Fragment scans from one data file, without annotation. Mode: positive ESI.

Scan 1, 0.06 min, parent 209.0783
strong (>30%): 209.0787
medium (5-30%): 149.0963
weak (<5%): 56.9656 57.0707 81.0706 84.9604 97.0654 107.0859 121.1016 123.0808 149.0604 151.0753 162.9680 193.1226

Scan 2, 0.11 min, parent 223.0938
strong (>30%): 223.0943
medium (5-30%): 83.9012 84.9603 109.1016 149.0232 163.0736 165.0892 165.8047 210.0968
weak (<5%): 87.9425 165.1280

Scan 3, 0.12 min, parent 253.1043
strong (>30%): 253.1048
medium (5-30%): 57.0708 123.0423 123.0813 141.0549 157.0177 193.0837 195.1001 197.1174 221.1176 225.0324 225.0438

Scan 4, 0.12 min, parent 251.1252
strong (>30%): 251.1256
medium (5-30%): 80.0769 98.9846 123.0806 138.1487 138.9863 169.9236 193.0839 195.9095 196.9901
weak (<5%): 84.9604

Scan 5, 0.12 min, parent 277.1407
strong (>30%): 277.1413
medium (5-30%): 90.1064 99.8632 100.0575 123.9721 235.1694 252.9449 262.9292
weak (<5%): 89.8919 107.8568

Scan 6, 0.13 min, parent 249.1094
strong (>30%): 249.1099
medium (5-30%): 84.9603 203.1053
weak (<5%): 57.0320 86.9286 97.0844 162.0982

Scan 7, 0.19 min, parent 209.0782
strong (>30%): 209.0787
medium (5-30%): 149.0600 151.0755
weak (<5%): 57.0708 70.0587 95.0862 109.1019 123.0808 135.0807 149.0961 153.0914 163.1117 167.1066 193.1222

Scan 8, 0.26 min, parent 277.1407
strong (>30%): 277.1414
medium (5-30%): 235.1698 262.9294
weak (<5%): 56.9658 118.1601 131.9153 181.1420 221.1183

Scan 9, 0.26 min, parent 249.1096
strong (>30%): 249.1100
medium (5-30%): 84.9604 85.1017 171.9436 191.0684 203.1046 231.0999
weak (<5%): 53.9030 92.0672

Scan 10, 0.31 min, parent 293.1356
strong (>30%): 293.1363
medium (5-30%): 72.9752 132.8783 170.9748 215.1616 235.0946
weak (<5%): 113.8481

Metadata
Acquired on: Q Exactive
Preparation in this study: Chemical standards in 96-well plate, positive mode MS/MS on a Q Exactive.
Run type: standard
Method: positive mode, Q Exactive
Project: MSMS-Chooser - GNPS00003
